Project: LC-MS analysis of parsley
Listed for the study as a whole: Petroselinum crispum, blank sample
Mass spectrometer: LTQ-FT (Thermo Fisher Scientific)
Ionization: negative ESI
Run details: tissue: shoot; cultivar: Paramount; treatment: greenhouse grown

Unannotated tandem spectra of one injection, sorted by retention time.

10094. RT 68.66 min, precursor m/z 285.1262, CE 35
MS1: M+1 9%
{(269.0588, 999) | (267.1803, 936) | (241.1990, 579) | (223.1632, 142) | (243.1692, 83) | (256.9940, 82) | (270.2231, 61) | (226.9843, 48)}

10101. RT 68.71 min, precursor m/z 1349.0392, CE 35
{(1191.3771, 999) | (1304.0919, 808)}

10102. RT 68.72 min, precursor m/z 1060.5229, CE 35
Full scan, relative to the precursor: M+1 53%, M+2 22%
{(1042.2600, 999) | (998.4429, 565) | (1013.9355, 503) | (1014.7478, 451) | (306.2085, 423) | (1024.4768, 399) | (931.4349, 275) | (980.2755, 238) | (739.2789, 220) | (1016.2402, 197) | (725.6407, 173) | (1006.6136, 104) | (805.1998, 100) | (884.6075, 92) | (1030.0361, 74) | (962.1783, 63) | (1005.9492, 63) | (435.2353, 60)}

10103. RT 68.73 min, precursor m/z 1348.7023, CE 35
{(1330.0618, 999) | (1321.2291, 196) | (1251.8877, 127)}

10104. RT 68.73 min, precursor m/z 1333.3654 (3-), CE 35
{(1308.5380, 999) | (1304.0532, 337) | (1318.5195, 218) | (1298.5229, 195) | (1312.5153, 168) | (1293.6425, 121) | (1313.3341, 99) | (1294.3057, 89) | (1302.6537, 72)}

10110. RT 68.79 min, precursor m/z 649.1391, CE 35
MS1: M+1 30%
{(605.2130, 999)}

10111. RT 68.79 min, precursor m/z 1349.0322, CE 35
{(1198.1702, 999)}

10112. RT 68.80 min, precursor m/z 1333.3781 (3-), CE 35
{(1308.5809, 999) | (1303.9403, 287) | (1298.7983, 227) | (1318.5479, 201) | (1294.0073, 180) | (1312.7642, 168) | (1283.9382, 95) | (1298.1093, 86) | (1313.5548, 60) | (1302.5415, 48) | (1317.2499, 41)}

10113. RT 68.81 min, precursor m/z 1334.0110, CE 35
{(1308.7991, 999) | (1304.1121, 329) | (1308.1676, 214) | (1318.6350, 205) | (1294.0038, 181) | (1298.8501, 165) | (1313.4305, 158) | (1312.6241, 131) | (1298.1469, 97) | (1302.9331, 71)}

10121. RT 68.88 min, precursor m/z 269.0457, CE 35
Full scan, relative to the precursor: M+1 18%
{(225.0066, 999) | (149.0467, 212) | (150.9613, 206) | (201.1424, 170) | (251.2430, 155) | (183.0362, 145) | (226.2727, 107) | (227.0987, 106) | (223.2294, 99) | (241.1886, 85) | (158.9983, 56) | (197.1482, 51) | (185.0455, 43)}

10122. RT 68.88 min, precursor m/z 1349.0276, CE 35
{(913.5177, 999) | (1330.8975, 982) | (1328.5111, 599) | (1311.9229, 572) | (1272.2697, 460) | (1320.4948, 331) | (616.2240, 303) | (1299.1066, 224)}

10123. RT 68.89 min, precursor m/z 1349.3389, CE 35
{(1155.4233, 999) | (606.0453, 892) | (777.3970, 633) | (1220.2288, 510)}

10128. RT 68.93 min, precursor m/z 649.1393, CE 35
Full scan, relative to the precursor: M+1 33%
{(605.2399, 999)}

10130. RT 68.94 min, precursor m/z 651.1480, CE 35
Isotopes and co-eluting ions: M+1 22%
{(607.0681, 999) | (471.3966, 388) | (605.3254, 326) | (604.2883, 300) | (630.9021, 203) | (627.3893, 125) | (579.4123, 120) | (299.1398, 96) | (310.3215, 87) | (315.0251, 85) | (633.3773, 83) | (590.2599, 77) | (551.6503, 71) | (465.1276, 67) | (632.4386, 65) | (542.8657, 64) | (622.5092, 64) | (447.2038, 61)}

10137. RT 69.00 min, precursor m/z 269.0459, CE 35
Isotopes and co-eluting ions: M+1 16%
{(225.0739, 999) | (149.1056, 269) | (251.1443, 182) | (151.0295, 161) | (200.9443, 153) | (227.0805, 151) | (183.0785, 151) | (181.0580, 105) | (197.0870, 105) | (224.2396, 102) | (223.0099, 74) | (226.2383, 68) | (185.0346, 44)}

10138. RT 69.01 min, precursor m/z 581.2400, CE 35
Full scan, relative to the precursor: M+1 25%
{(537.2872, 999) | (285.1436, 208) | (493.3553, 52) | (239.2143, 50)}

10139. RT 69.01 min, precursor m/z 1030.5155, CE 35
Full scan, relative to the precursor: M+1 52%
{(306.2024, 999) | (1012.2504, 378) | (665.1985, 222) | (940.3506, 160) | (968.5414, 140) | (985.4421, 135) | (664.3842, 93) | (683.2792, 77) | (943.8037, 73) | (288.0836, 73) | (986.4515, 64) | (911.4049, 63) | (867.8644, 63) | (971.2712, 56) | (415.2308, 51) | (681.1074, 43)}

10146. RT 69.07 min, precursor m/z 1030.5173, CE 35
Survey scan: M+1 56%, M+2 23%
{(306.1151, 999) | (1012.4036, 423) | (983.8795, 102) | (942.2828, 98) | (943.2394, 97) | (986.2344, 87) | (968.6243, 85) | (699.4780, 84) | (672.3774, 83) | (774.0918, 75) | (643.0696, 56) | (1011.7026, 54) | (733.6789, 52) | (682.5482, 47) | (852.6370, 43)}

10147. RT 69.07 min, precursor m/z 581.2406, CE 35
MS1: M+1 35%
{(537.2422, 999) | (285.2528, 137) | (239.1139, 83) | (493.2988, 53)}

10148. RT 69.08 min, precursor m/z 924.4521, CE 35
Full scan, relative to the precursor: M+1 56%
{(837.4326, 999) | (906.3350, 944) | (819.3364, 478) | (880.4432, 237) | (646.3715, 215) | (515.1916, 211) | (297.1851, 180) | (863.2469, 151) | (793.2928, 101) | (280.1718, 65) | (277.1931, 63) | (559.1431, 58) | (533.3563, 47) | (322.4002, 46)}

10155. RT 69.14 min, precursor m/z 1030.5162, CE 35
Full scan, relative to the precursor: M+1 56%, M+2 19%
{(306.1651, 999) | (1012.3573, 418) | (607.2223, 120) | (968.4690, 110) | (288.1287, 84) | (664.4731, 75) | (723.0505, 60) | (978.6172, 58)}

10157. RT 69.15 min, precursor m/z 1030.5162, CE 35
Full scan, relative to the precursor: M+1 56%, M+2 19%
{(306.1313, 999) | (886.8118, 259) | (307.1097, 198) | (1013.7676, 170) | (1012.8103, 152) | (969.6909, 146) | (853.8907, 144) | (976.8374, 82) | (723.2117, 76) | (999.3420, 62) | (909.0281, 61) | (947.8376, 56)}

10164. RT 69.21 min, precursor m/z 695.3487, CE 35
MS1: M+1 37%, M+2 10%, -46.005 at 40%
{(649.2050, 999) | (631.1402, 307) | (397.2031, 137) | (651.1153, 81) | (648.5547, 62) | (415.1661, 47) | (677.1180, 42)}

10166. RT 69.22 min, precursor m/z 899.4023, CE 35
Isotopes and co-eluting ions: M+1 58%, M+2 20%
{(821.4316, 999) | (734.2956, 107) | (865.3140, 101)}

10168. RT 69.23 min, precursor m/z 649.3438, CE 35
{(605.2528, 999) | (397.2150, 475) | (415.1509, 232)}

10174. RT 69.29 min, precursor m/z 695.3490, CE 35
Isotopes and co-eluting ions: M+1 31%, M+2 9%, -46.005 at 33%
{(649.2689, 999) | (631.0330, 465) | (648.6385, 147) | (651.3126, 127) | (397.1921, 85) | (279.2060, 52)}

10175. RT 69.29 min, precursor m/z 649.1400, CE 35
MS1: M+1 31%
{(605.1907, 999) | (397.1795, 559) | (415.1809, 311) | (253.0915, 47) | (251.2077, 44)}

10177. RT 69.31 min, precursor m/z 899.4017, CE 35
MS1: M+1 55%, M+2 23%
{(821.4144, 999) | (865.4205, 132) | (734.3612, 110)}

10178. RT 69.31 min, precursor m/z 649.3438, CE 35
{(605.1479, 999) | (397.2243, 449) | (415.1946, 196)}

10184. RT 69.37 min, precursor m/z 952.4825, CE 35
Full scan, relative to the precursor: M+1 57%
{(865.5242, 999) | (934.3254, 703) | (847.5049, 686) | (325.2345, 385) | (908.3823, 247) | (543.3219, 187) | (561.2858, 115) | (891.3356, 98) | (821.4677, 88) | (692.3378, 85) | (308.2621, 70) | (587.0705, 60) | (544.2973, 59) | (864.9132, 55) | (790.5317, 54)}

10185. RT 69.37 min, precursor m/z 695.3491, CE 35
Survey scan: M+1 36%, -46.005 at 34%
{(649.1784, 999) | (631.0620, 500) | (651.0851, 96) | (269.1006, 66) | (397.1746, 61)}

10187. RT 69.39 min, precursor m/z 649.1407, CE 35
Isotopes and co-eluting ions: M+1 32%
{(605.2711, 999) | (397.2436, 435) | (415.1611, 193) | (589.2269, 47)}

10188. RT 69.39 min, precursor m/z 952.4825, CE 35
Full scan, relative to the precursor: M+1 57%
{(935.3318, 999) | (866.4296, 944) | (848.4901, 559) | (325.2890, 296) | (909.3710, 256) | (865.7502, 174) | (822.4920, 112) | (543.2421, 111) | (847.6677, 108) | (544.4595, 106) | (892.4022, 89) | (326.2832, 78) | (739.2564, 77) | (308.2326, 76) | (307.1927, 56) | (587.3577, 53) | (588.0366, 51) | (908.4797, 49)}

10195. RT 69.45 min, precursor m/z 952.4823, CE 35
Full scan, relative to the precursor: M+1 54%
{(865.4907, 999) | (934.3945, 703) | (847.3333, 614) | (325.2892, 444) | (908.4031, 243) | (543.2623, 189) | (821.5359, 101) | (891.5275, 96) | (561.3104, 93) | (308.2259, 81) | (587.3633, 80) | (307.2058, 56) | (692.2485, 50) | (674.2475, 47)}

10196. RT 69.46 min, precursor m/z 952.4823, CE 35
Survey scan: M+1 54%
{(935.3735, 999) | (866.4094, 994) | (848.4409, 673) | (909.5042, 419) | (325.1254, 359) | (865.5101, 332) | (543.2164, 166) | (544.2228, 163) | (934.4978, 151) | (326.1845, 147) | (308.2365, 122) | (892.6423, 121) | (847.3212, 99) | (561.2715, 67) | (822.6605, 67) | (307.1513, 62) | (891.8412, 62) | (693.2384, 57)}

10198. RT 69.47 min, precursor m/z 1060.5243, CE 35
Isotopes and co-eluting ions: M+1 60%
{(306.1038, 999) | (998.4783, 663) | (1042.1570, 435) | (1024.6559, 327) | (931.3700, 197) | (1042.8237, 197) | (1013.8324, 166) | (980.4626, 132) | (1016.2671, 121) | (1006.5938, 85) | (735.0188, 62) | (1014.9331, 58) | (851.2211, 49)}

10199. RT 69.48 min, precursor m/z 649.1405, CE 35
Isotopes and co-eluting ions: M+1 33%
{(605.1823, 999) | (397.2789, 263) | (415.1845, 78)}

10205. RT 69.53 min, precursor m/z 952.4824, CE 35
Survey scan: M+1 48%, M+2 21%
{(865.4384, 999) | (934.3928, 701) | (847.3670, 492) | (325.1838, 342) | (908.4321, 184) | (543.3951, 129) | (587.3641, 91) | (307.0917, 71) | (821.4575, 69) | (308.1682, 66) | (891.4760, 65) | (544.2978, 61) | (561.3013, 58) | (692.3397, 50)}

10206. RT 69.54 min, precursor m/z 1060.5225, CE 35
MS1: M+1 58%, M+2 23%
{(1042.3263, 999) | (306.1386, 801) | (998.3306, 397) | (931.5208, 294) | (1013.8289, 255) | (1024.3142, 243) | (1014.6224, 131) | (1015.7607, 127) | (734.7009, 83) | (708.4976, 76) | (980.4287, 69) | (1028.3840, 62) | (913.4708, 58) | (753.3871, 49) | (651.2386, 43)}

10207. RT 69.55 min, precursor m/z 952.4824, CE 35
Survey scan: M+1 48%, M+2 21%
{(866.4992, 999) | (935.4309, 909) | (848.4991, 436) | (325.1804, 295) | (909.6356, 198) | (561.9039, 136) | (544.3043, 133) | (326.1811, 126) | (308.2268, 112) | (847.5218, 107) | (543.3708, 104) | (892.5150, 100) | (822.4545, 97) | (865.5718, 94) | (307.1970, 76) | (834.4459, 64) | (739.3327, 58) | (545.2797, 41)}

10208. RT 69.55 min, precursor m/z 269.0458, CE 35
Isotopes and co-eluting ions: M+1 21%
{(225.0096, 999) | (148.9780, 200) | (201.0422, 176) | (227.1607, 167) | (181.0238, 163) | (150.9151, 151) | (183.0017, 136) | (197.0846, 121) | (251.2686, 111) | (226.0453, 110) | (241.1426, 63) | (223.1799, 49) | (159.0561, 48)}

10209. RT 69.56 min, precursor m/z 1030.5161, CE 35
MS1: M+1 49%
{(306.1066, 999) | (1012.1173, 250) | (986.4928, 188) | (968.5558, 131) | (946.4084, 108) | (723.0972, 106) | (942.7129, 70) | (721.0829, 60) | (854.0334, 56) | (993.1532, 48)}

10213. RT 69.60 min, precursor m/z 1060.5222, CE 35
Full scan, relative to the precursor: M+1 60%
{(1042.2488, 999) | (306.0092, 820) | (1013.7622, 368) | (998.5403, 278) | (931.4491, 264) | (1024.4324, 193) | (980.5857, 155) | (790.4029, 116) | (373.9114, 98) | (895.5775, 97) | (648.3514, 68) | (956.6497, 61) | (984.0991, 60) | (769.2215, 54) | (1014.3872, 48)}

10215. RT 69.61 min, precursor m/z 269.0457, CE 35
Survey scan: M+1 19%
{(225.0857, 999) | (149.0507, 312) | (201.1210, 216) | (227.1075, 198) | (151.0804, 143) | (251.1657, 138) | (223.1417, 128) | (224.2395, 110) | (181.0681, 108) | (197.0659, 106) | (183.1399, 96) | (226.1523, 70) | (241.0608, 59) | (185.0907, 56) | (159.0170, 45)}

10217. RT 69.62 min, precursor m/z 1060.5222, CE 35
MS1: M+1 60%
{(1043.2659, 999) | (306.2631, 819) | (1025.2703, 708) | (999.4835, 612) | (1014.8359, 411) | (932.2797, 320) | (972.7017, 308) | (1042.5492, 295) | (1015.5818, 269) | (1039.3416, 184) | (971.4763, 157) | (896.9277, 139) | (753.1917, 137) | (307.1590, 124) | (1016.9642, 116) | (1046.5530, 107) | (913.7532, 91) | (751.9149, 91)}

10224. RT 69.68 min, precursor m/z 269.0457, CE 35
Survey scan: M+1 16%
{(225.1413, 999) | (149.0243, 227) | (201.1390, 194) | (227.1077, 192) | (251.1869, 165) | (183.1081, 137) | (150.9679, 130) | (224.1170, 95) | (226.1331, 91) | (181.2050, 81) | (223.0210, 64) | (241.2562, 62) | (197.0183, 50) | (116.9524, 48)}

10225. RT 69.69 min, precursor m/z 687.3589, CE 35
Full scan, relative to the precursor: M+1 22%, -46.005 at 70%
{(641.2864, 999) | (643.2275, 906) | (280.1251, 881) | (669.4548, 510) | (597.4516, 445) | (279.2022, 312) | (653.4766, 254) | (255.3050, 245) | (281.1434, 216) | (623.3529, 215) | (668.6863, 209) | (201.2339, 187) | (667.1059, 152) | (611.0659, 150) | (448.3904, 145) | (632.5607, 143) | (437.3575, 134) | (461.3195, 128)}

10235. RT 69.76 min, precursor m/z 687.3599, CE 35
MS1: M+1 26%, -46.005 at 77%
{(280.2952, 999) | (641.1714, 549) | (255.0670, 275) | (611.2160, 230) | (669.9912, 216) | (256.2043, 195) | (643.3803, 190) | (664.7368, 138) | (650.5046, 133) | (563.0984, 121) | (540.8866, 113) | (429.4791, 102) | (626.3365, 102) | (645.1979, 101) | (652.1683, 100) | (587.0708, 100) | (406.3568, 95) | (243.2591, 92)}

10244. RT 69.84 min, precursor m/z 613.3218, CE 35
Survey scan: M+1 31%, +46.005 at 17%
{(596.3121, 999)}

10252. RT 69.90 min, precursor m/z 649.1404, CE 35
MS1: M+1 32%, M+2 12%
{(605.1715, 999) | (595.2998, 53)}

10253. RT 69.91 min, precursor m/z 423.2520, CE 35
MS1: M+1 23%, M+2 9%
{(255.2876, 999)}

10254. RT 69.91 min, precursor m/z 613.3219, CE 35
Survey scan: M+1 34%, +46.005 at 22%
{(596.4861, 999) | (360.4306, 50)}

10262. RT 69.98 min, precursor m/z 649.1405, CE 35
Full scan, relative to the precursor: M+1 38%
{(605.1887, 999) | (595.4133, 93) | (613.2092, 56)}

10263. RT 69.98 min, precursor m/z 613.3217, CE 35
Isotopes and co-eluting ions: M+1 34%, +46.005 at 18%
{(596.2733, 999) | (570.3118, 61)}

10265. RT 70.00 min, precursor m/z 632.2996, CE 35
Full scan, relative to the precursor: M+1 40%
{(272.1697, 999) | (359.3771, 209) | (254.1853, 167) | (210.1258, 62) | (179.1921, 44)}

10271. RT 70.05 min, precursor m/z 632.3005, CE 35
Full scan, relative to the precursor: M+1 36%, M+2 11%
{(272.1746, 999) | (254.1127, 262) | (359.3086, 232) | (210.0928, 103)}

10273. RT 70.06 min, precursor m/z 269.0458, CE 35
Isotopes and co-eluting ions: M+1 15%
{(225.0788, 999) | (149.0498, 329) | (201.1033, 230) | (227.0875, 218) | (151.0674, 194) | (241.0352, 180) | (251.2687, 180) | (181.0961, 140) | (197.1008, 112) | (226.1035, 102) | (223.0763, 102) | (183.1022, 99) | (159.0536, 90) | (169.1081, 88) | (253.2731, 55)}

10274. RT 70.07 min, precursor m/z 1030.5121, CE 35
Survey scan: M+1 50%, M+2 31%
{(563.2009, 999) | (306.1546, 862) | (1012.3425, 243) | (968.6582, 117) | (699.6373, 80) | (545.2618, 66) | (986.0886, 54) | (808.0399, 52) | (676.5861, 41)}

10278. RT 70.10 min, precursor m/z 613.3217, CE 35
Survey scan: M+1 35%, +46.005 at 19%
{(595.3409, 999) | (359.3229, 56) | (447.2960, 42)}

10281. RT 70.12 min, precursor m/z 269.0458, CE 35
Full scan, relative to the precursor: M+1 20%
{(225.0838, 999) | (149.0217, 266) | (201.0482, 243) | (226.9832, 206) | (251.0709, 195) | (151.0242, 132) | (182.9229, 120) | (181.1711, 105) | (159.0729, 97) | (197.0654, 91) | (226.0723, 80) | (241.1052, 80) | (224.2202, 73) | (223.0684, 63)}

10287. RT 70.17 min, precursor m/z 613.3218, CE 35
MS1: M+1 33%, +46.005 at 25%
{(595.4141, 999) | (211.2414, 57) | (359.2897, 47)}

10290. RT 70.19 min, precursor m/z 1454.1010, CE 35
{(1433.0176, 999) | (1428.9365, 856) | (1295.5693, 689) | (1438.9272, 466) | (1310.1726, 226) | (1423.0723, 215) | (1350.8931, 194) | (1285.6099, 164) | (1424.2709, 157) | (1289.6306, 95) | (1418.7831, 80) | (1427.0980, 66) | (1279.7388, 62) | (1425.1340, 46) | (1417.7363, 45) | (1362.4473, 44) | (1327.9680, 44) | (1437.6266, 43)}

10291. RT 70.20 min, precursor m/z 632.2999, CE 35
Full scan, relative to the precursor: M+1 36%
{(272.0986, 999) | (273.1817, 491) | (254.0917, 224) | (605.2134, 126) | (255.2497, 124) | (179.0199, 79) | (210.1078, 71) | (597.2698, 67) | (359.1813, 46)}

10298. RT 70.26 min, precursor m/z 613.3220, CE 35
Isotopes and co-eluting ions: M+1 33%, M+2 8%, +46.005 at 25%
{(595.3340, 999) | (447.3006, 62) | (211.2162, 55) | (359.3896, 43)}

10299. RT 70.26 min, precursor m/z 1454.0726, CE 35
{(1433.0544, 999) | (1295.5613, 849) | (1428.9933, 753) | (1438.9406, 505) | (1424.3199, 216) | (1422.8044, 158) | (1350.7400, 134) | (1310.4633, 125) | (1289.6537, 110) | (1362.5081, 92) | (1418.5990, 88) | (1285.5508, 84) | (1427.6411, 77) | (1309.8430, 71) | (1426.7202, 63) | (1425.1290, 61) | (1438.2985, 57) | (1365.6588, 56)}

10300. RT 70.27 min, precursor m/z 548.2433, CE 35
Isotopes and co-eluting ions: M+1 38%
{(306.1196, 999) | (288.0857, 502) | (254.1518, 461) | (504.3454, 190) | (530.2280, 104) | (353.2497, 97) | (514.3791, 76) | (354.2617, 71) | (470.2870, 70) | (452.2727, 66) | (272.0422, 64) | (340.1164, 59) | (171.0068, 59) | (496.3574, 54) | (503.4026, 50) | (235.9685, 47) | (382.1152, 44)}

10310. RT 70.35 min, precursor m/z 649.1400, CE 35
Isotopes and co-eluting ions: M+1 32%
{(605.1737, 999)}

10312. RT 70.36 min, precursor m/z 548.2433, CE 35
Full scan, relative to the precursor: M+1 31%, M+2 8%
{(306.0838, 999) | (288.0479, 574) | (254.0504, 555) | (504.3559, 196) | (514.2802, 104) | (470.3065, 83) | (178.9863, 68) | (340.1591, 67) | (452.2208, 60) | (272.1906, 58) | (210.1148, 45) | (496.2894, 41)}

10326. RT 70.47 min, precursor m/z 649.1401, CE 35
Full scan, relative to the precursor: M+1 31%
{(605.2292, 999) | (595.3821, 47)}

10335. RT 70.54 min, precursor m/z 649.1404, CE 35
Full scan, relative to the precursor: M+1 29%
{(605.1714, 999) | (397.2053, 79) | (473.5294, 56) | (587.5322, 46)}

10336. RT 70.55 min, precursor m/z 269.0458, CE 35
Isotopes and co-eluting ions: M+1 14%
{(224.9919, 999) | (227.0769, 196) | (201.0603, 182) | (149.0321, 180) | (251.1844, 160) | (183.1144, 121) | (181.0238, 109) | (197.1445, 84) | (223.0200, 76) | (151.0305, 76) | (241.1489, 53) | (158.9640, 52) | (226.0944, 48)}

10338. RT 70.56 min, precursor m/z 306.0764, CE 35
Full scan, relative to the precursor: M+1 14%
{(272.0548, 999) | (254.0462, 851) | (288.1776, 502) | (178.9903, 121) | (177.0474, 78) | (142.9316, 77) | (159.9852, 64) | (128.0549, 58)}

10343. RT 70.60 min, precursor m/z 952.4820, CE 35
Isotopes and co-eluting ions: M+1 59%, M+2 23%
{(865.3802, 999) | (934.3813, 690) | (847.3336, 483) | (325.1689, 298) | (543.2781, 274) | (908.5724, 215) | (891.4016, 118) | (307.1858, 105) | (821.4455, 89) | (674.2058, 74) | (277.2641, 63) | (308.1777, 55) | (587.2731, 52) | (933.7495, 49) | (738.4482, 41)}

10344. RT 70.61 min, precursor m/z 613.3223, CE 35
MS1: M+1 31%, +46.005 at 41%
{(595.3939, 999) | (359.3704, 65) | (569.2130, 59)}
